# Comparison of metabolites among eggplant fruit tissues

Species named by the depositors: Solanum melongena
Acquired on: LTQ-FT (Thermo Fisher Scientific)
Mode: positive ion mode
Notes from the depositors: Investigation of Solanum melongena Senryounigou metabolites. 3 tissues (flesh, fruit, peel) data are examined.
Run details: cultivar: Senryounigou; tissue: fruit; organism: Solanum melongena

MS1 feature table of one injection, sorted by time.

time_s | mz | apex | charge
2665 | 169.171 | 9.0e2 | -
2665 | 810.896 | 8.5e2 | -
2668 | 687.496 | 1.9e3 | -
2668 | 743.487 | 1.3e3 | -
2668 | 745.523 | 1.2e3 | -
2668 | 810.326 | 8.8e2 | -
2671 | 763.532 | 1.6e3 | -
2671 | 609.267 | 1.4e3 | 1
2671 | 1141.707 | 6.6e2 | -
2671 | 610.247 | 6.4e2 | -
2673 | 551.352 | 2.0e3 | -
2673 | 1123.779 | 1.2e3 | 1
2673 | 569.825 | 5.5e2 | -
2673 | 710.518 | 5.3e2 | -
2676 | 376.019 | 1.9e3 | -
2676 | 702.472 | 5.4e2 | -
2679 | 1102.830 | 6.8e2 | -
2681 | 541.281 | 1.7e3 | -
2681 | 745.446 | 5.1e2 | -
2684 | 540.612 | 3.3e3 | -
2684 | 610.259 | 9.9e2 | -
2684 | 1119.556 | 8.8e2 | -
2684 | 1134.798 | 5.1e2 | -
2687 | 1118.852 | 1.1e3 | -
2687 | 188.017 | 1.1e3 | -
2687 | 391.287 | 9.5e2 | -
2687 | 117.589 | 7.1e2 | -
2687 | 709.517 | 6.1e2 | -
2689 | 469.354 | 2.3e3 | -
2689 | 833.516 | 7.1e2 | -
2689 | 189.015 | 6.0e2 | -
2689 | 236.180 | 5.9e2 | -
2692 | 376.019 | 1.9e3 | -
2692 | 780.567 | 1.1e3 | -
2692 | 550.829 | 9.1e2 | -
2692 | 376.010 | 8.2e2 | -
2692 | 569.805 | 5.8e2 | -
2692 | 377.030 | 5.7e2 | -
2692 | 685.437 | 5.6e2 | -
2695 | 378.039 | 2.6e3 | -
